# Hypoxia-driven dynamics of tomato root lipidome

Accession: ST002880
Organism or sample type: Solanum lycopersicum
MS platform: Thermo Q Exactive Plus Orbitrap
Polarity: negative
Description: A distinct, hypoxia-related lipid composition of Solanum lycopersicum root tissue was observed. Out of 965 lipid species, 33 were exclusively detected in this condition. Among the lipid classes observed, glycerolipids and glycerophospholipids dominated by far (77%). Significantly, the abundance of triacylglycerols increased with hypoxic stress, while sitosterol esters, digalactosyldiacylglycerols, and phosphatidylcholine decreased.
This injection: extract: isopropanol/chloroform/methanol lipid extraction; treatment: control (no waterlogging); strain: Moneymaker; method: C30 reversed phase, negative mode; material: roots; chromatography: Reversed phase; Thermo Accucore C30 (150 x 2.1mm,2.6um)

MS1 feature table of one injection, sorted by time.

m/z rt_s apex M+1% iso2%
800.546 948 5.8e4 58 -
547.362 950 5.4e5 36 7
593.352 950 1.1e5 45 -
597.189 955 2.9e5 - -
989.642 955 2.7e5 57 20
113.023 955 2.6e5 - -
894.607 955 6.0e4 38 -
812.545 956 5.1e5 48 -
121.028 956 2.6e5 - -
112.987 956 1.5e5 - -
690.508 956 1.4e5 54 -
112.998 956 8.5e4 - -
583.137 956 8.1e4 49 -
115.959 956 7.5e4 - -
673.481 956 7.3e4 - -
192.890 956 7.0e4 - -
206.883 956 6.9e4 - -
159.039 956 6.7e4 - -
299.919 956 6.3e4 - -
190.888 958 1.3e5 - -
158.981 958 6.6e4 - -
343.853 958 6.4e4 - -
204.882 958 5.9e4 - -
111.007 958 5.6e4 - -
144.959 958 5.4e4 - -
749.534 960 2.7e5 51 14
112.946 960 1.7e5 - -
158.968 960 8.7e4 - -
115.915 960 8.3e4 - -
128.927 960 8.0e4 - -
256.906 960 7.8e4 - -
118.931 960 6.9e4 - -
158.910 960 6.6e4 - -
158.892 960 6.5e4 - -
101.932 961 4.1e5 - -
117.918 961 3.7e5 - -
226.978 961 3.1e5 - -
303.899 961 1.6e5 26 -
224.880 961 1.5e5 - -
136.890 961 1.1e5 - -
101.940 961 1.1e5 - -
407.169 961 9.4e4 25 -
115.923 961 8.6e4 - -
101.923 961 8.3e4 - -
333.856 961 8.3e4 - -
330.857 961 7.0e4 - -
332.855 961 6.0e4 - -
190.921 961 5.8e4 - -
467.411 961 5.5e4 - -
142.928 963 4.0e5 - -
134.893 963 3.9e5 - -
114.933 963 3.8e5 - -
216.879 963 1.9e5 - -
134.921 963 1.4e5 - -
160.917 963 1.3e5 - -
336.856 963 1.1e5 - -
160.934 963 1.0e5 - -
201.858 963 7.7e4 - -
338.858 963 7.1e4 - -
186.887 963 7.0e4 - -
228.905 963 7.0e4 - -
629.127 963 5.8e4 52 -
118.923 964 4.7e5 - -
200.858 964 3.6e5 - -
145.930 964 3.0e5 - -
130.928 964 2.3e5 - -
342.855 964 1.9e5 - -
162.892 964 1.8e5 - -
199.850 964 1.6e5 - -
259.901 964 1.5e5 - -
160.978 964 1.4e5 - -
102.931 964 1.3e5 - -
213.910 964 1.2e5 - -
118.935 964 1.2e5 - -
334.855 964 8.7e4 - -
115.924 964 8.6e4 - -
115.915 964 8.5e4 - -
210.916 964 8.1e4 - -
770.570 964 7.1e4 45 -
115.961 964 7.0e4 - -
160.990 964 6.6e4 - -
159.041 964 6.3e4 - -
157.900 964 6.1e4 - -
878.629 964 6.0e4 65 -
335.856 964 5.8e4 - -
643.179 966 2.1e5 53 18
332.827 966 8.6e4 - -
119.923 966 5.8e4 - -
176.912 968 1.5e5 - -
792.577 969 3.7e5 44 10
754.540 969 1.6e5 52 24
116.923 969 5.5e4 - -
112.981 971 1.9e5 - -
112.998 971 8.3e4 - -
552.202 971 6.7e4 - -
742.540 974 5.4e5 45 12
951.627 974 8.7e4 60 21
127.039 974 8.1e4 - -
239.060 975 6.9e4 - -
165.040 975 6.4e4 - -
775.550 975 6.3e4 53 -
856.608 977 3.0e5 59 18
113.024 977 1.2e5 - -
581.527 979 2.1e5 41 -
649.514 979 1.3e5 43 -
870.623 979 8.2e4 - -
584.526 979 7.8e4 38 -
821.498 979 7.1e4 50 -
652.514 979 5.1e4 49 -
989.642 981 4.9e5 49 16
813.574 981 4.8e5 54 13
695.504 982 6.0e4 - -
863.566 984 1.0e5 43 -
825.574 985 5.6e4 32 -
146.922 987 2.9e5 - -
112.980 987 1.9e5 - -
977.642 987 1.1e5 69 29
127.039 987 9.5e4 - -
623.505 989 1.3e5 33 -
705.513 990 9.5e4 56 -
839.589 990 9.3e4 52 -
661.506 990 9.2e4 - -
112.998 990 7.4e4 - -
248.960 992 2.1e5 - -
261.914 992 1.2e5 - -
384.263 992 7.9e4 - -
294.950 992 6.1e4 - -
158.980 992 6.0e4 - -
342.855 994 3.4e5 - -
341.857 994 2.6e5 - -
112.946 994 1.4e5 - -
340.860 994 1.0e5 - -
158.981 994 8.8e4 - -
490.786 994 6.3e4 - -
290.866 994 5.8e4 - -
259.901 995 2.1e5 - -
332.827 995 1.2e5 - -
343.852 995 1.0e5 - -
158.969 995 8.3e4 - -
159.041 995 7.2e4 - -
779.605 995 7.2e4 45 -
183.897 995 7.1e4 - -
115.961 995 6.4e4 - -
679.497 995 6.1e4 - -
280.898 995 5.9e4 - -
116.924 995 5.8e4 - -
274.896 995 5.3e4 - -
333.825 995 5.3e4 - -
844.607 997 2.0e5 56 -
201.858 997 1.3e5 - -
256.906 997 1.2e5 - -
198.864 997 7.2e4 - -
260.899 997 6.0e4 - -
334.824 997 5.1e4 - -
814.605 998 1.1e5 70 -
158.909 998 7.6e4 - -
146.922 1000 2.6e5 - -
199.850 1000 1.3e5 - -
226.978 1002 2.5e5 - -
112.981 1002 1.7e5 - -
112.945 1002 1.6e5 - -
303.899 1002 1.4e5 - -
699.497 1002 1.2e5 50 -
158.968 1002 9.0e4 - -
115.915 1002 8.6e4 - -
749.534 1003 3.2e5 42 12
115.915 1003 7.2e4 - -
146.922 1005 2.5e5 - -
158.892 1005 7.8e4 - -
826.561 1005 6.6e4 57 -
704.524 1005 6.4e4 - -
113.023 1006 2.5e5 - -
112.981 1006 2.3e5 - -
129.018 1006 1.8e5 - -
645.182 1006 5.4e4 - -
738.508 1010 2.7e5 53 15
106.299 1010 5.7e4 - -
113.024 1011 7.2e4 - -
712.492 1013 1.1e5 58 16
112.998 1013 7.5e4 - -
768.555 1014 5.2e5 45 15
930.660 1014 4.5e5 53 14
138.018 1014 2.4e5 - -
127.039 1014 1.0e5 - -
521.340 1014 9.6e4 44 31
891.470 1014 6.1e4 50 -
918.660 1014 5.4e4 61 -
159.041 1016 5.9e4 - -
112.980 1018 1.8e5 - -
115.961 1019 5.1e4 - -
552.202 1021 7.0e4 - -
158.968 1022 8.7e4 - -
158.892 1022 8.5e4 - -
846.629 1024 6.7e4 - -
203.883 1024 6.5e4 - -
844.608 1026 3.8e5 56 -
200.884 1026 5.8e4 - -
826.561 1027 2.2e5 41 -
112.998 1027 7.9e4 - -
629.127 1027 6.9e4 - -
738.550 1027 5.3e4 - -
670.563 1027 5.3e4 - -
551.199 1029 2.2e5 - -
437.206 1029 1.6e5 - -
115.915 1029 9.9e4 - -
144.916 1029 6.1e4 - -
113.023 1030 2.6e5 - -
206.883 1030 9.8e4 - -
856.608 1032 2.7e5 57 20
146.922 1032 2.5e5 - -
756.555 1032 1.4e5 50 -
173.925 1032 1.3e5 - -
180.973 1032 1.2e5 - -
206.972 1032 1.1e5 - -
158.892 1032 1.0e5 - -
840.576 1032 5.6e4 46 -
832.608 1034 4.9e5 43 12
801.574 1034 2.3e5 43 -
794.571 1034 1.2e5 65 -
583.136 1034 9.5e4 - -
194.035 1034 7.2e4 - -
918.659 1034 5.2e4 - -
213.918 1034 5.1e4 - -
112.981 1035 1.7e5 - -
112.998 1035 8.8e4 - -
130.928 1037 2.5e5 - -
101.932 1040 4.6e5 - -
160.934 1040 1.1e5 - -
134.893 1042 5.1e5 - -
117.918 1042 4.3e5 - -
158.968 1042 1.0e5 - -
115.915 1042 9.8e4 - -
160.990 1043 8.7e4 - -
115.924 1045 1.2e5 - -
134.893 1047 5.0e5 - -
158.981 1047 9.7e4 - -
335.856 1047 9.5e4 - -
116.924 1047 6.7e4 - -
208.848 1047 5.2e4 - -
844.607 1048 1.6e5 48 -
827.590 1048 1.3e5 48 -
763.550 1048 7.9e4 47 -
854.628 1050 9.7e4 50 -
274.896 1050 5.8e4 - -
127.039 1051 1.0e5 - -
332.855 1051 6.8e4 - -
251.885 1051 6.5e4 - -
116.968 1051 5.8e4 - -
210.916 1053 1.0e5 - -
115.915 1053 9.8e4 - -
200.851 1053 5.6e4 - -
322.798 1053 5.5e4 - -
115.923 1055 9.5e4 - -
417.876 1055 6.3e4 - -
142.928 1056 4.4e5 - -
199.850 1056 2.1e5 - -
303.899 1056 1.8e5 27 -
201.858 1056 1.3e5 - -
338.858 1056 7.7e4 - -
198.864 1056 7.6e4 - -
119.923 1056 7.5e4 - -
116.886 1056 5.5e4 - -
144.928 1058 6.9e4 - -
471.384 1059 1.8e5 35 -
798.566 1059 7.1e4 51 -
806.592 1059 5.9e4 - -
756.555 1061 4.4e5 42 14
944.675 1061 1.1e5 52 -
159.982 1061 6.1e4 - -
130.928 1063 2.7e5 - -
112.946 1063 1.6e5 - -
101.940 1063 1.1e5 - -
158.968 1063 9.9e4 - -
204.882 1063 5.9e4 - -
214.909 1063 5.2e4 - -
100.925 1064 3.8e5 - -
112.980 1064 1.9e5 - -
115.915 1064 1.1e5 - -
872.581 1064 7.7e4 48 -
965.642 1064 6.3e4 58 -
288.865 1064 6.3e4 - -
100.945 1064 6.3e4 - -
101.932 1066 4.6e5 - -
213.910 1066 1.9e5 - -
332.827 1066 1.1e5 - -
115.960 1066 9.5e4 - -
330.857 1066 9.4e4 - -
159.039 1066 7.9e4 - -
144.916 1066 6.1e4 - -
113.024 1067 2.4e5 - -
744.556 1067 1.2e5 42 -
190.920 1067 6.4e4 - -
115.878 1069 8.5e4 - -
127.039 1069 8.1e4 - -
112.998 1069 8.0e4 - -
148.938 1069 7.9e4 - -
257.909 1071 9.2e4 - -
827.590 1072 1.8e5 48 -
158.892 1072 8.9e4 - -
226.978 1076 4.2e5 - -
196.854 1076 5.8e4 - -
490.786 1076 5.2e4 - -
886.663 1079 1.2e5 50 -
728.524 1079 6.0e4 - -
858.623 1079 5.5e4 54 -
146.922 1080 2.5e5 - -
112.981 1080 2.0e5 - -
112.981 1080 2.0e5 - -
991.658 1080 1.3e5 80 -
115.916 1080 8.9e4 - -
654.568 1082 1.3e5 40 -
722.556 1082 1.1e5 36 -
815.592 1082 6.8e4 - -
144.917 1082 5.6e4 - -
756.555 1084 2.6e5 49 -
129.018 1084 2.1e5 - -
127.039 1085 9.5e4 - -
112.998 1085 9.4e4 - -
121.028 1087 2.5e5 - -
261.914 1087 1.3e5 - -
828.577 1087 1.1e5 - -
111.007 1087 6.4e4 - -
196.878 1087 5.7e4 - -
200.858 1088 5.3e5 - -
259.901 1088 2.3e5 - -
928.635 1088 1.7e5 57 16
681.512 1088 1.6e5 43 -
248.960 1088 1.4e5 - -
256.906 1088 1.3e5 - -
384.263 1088 9.8e4 - -
343.852 1088 9.4e4 35 -
637.506 1088 7.9e4 - -
294.179 1088 6.7e4 - -
150.888 1088 5.4e4 - -
974.624 1090 3.5e5 57 25
158.969 1090 8.9e4 - -
260.899 1090 6.5e4 - -
736.423 1090 5.4e4 - -
749.500 1090 5.3e4 - -
294.950 1090 5.3e4 - -
136.890 1092 3.4e5 - -
135.894 1092 1.2e5 - -
439.416 1092 9.3e4 - -
132.899 1092 6.2e4 - -
138.018 1093 2.8e5 - -
146.922 1093 2.7e5 - -
158.968 1093 1.0e5 - -
158.910 1093 8.2e4 - -
543.442 1093 5.5e4 - -
850.619 1095 8.0e4 - -
814.641 1095 7.2e4 56 -
922.639 1095 5.6e4 55 -
714.508 1098 4.8e5 50 11
103.632 1098 9.2e4 - -
127.039 1098 8.5e4 - -
112.998 1098 8.2e4 - -
146.922 1101 2.1e5 - -
684.579 1101 6.6e4 - -
798.556 1101 6.1e4 51 -
752.566 1103 5.7e4 - -
112.946 1104 1.6e5 - -
158.911 1104 5.9e4 - -
100.925 1106 3.5e5 - -
160.892 1106 1.6e5 - -
870.623 1106 9.8e4 51 -
158.892 1106 8.9e4 - -
189.920 1108 4.6e5 - -
303.899 1108 1.6e5 21 -
206.883 1108 1.0e5 - -
160.934 1108 9.1e4 - -
958.690 1108 8.9e4 73 -
116.931 1108 6.3e4 - -
115.960 1109 8.8e4 - -
159.039 1109 7.1e4 - -
100.925 1111 3.6e5 - -
112.980 1111 2.0e5 - -
115.915 1111 1.0e5 - -
158.892 1111 7.3e4 - -
115.880 1111 7.2e4 - -
461.400 1111 6.6e4 - -
159.041 1111 6.5e4 - -
144.916 1111 5.6e4 - -
180.883 1111 5.4e4 - -
842.590 1112 1.4e5 44 -
257.908 1112 8.5e4 - -
744.555 1114 2.6e5 57 17
782.571 1114 9.8e4 60 -
113.023 1116 2.6e5 - -
112.997 1119 8.0e4 - -
146.922 1121 2.7e5 - -
248.960 1121 1.4e5 - -
676.556 1121 5.2e4 - -
342.855 1122 2.8e5 - -
341.857 1122 2.1e5 - -
332.827 1122 1.2e5 - -
340.860 1122 8.5e4 - -
331.829 1122 7.0e4 - -
134.894 1124 5.5e5 - -
846.623 1124 8.4e4 57 -
158.892 1124 5.7e4 - -
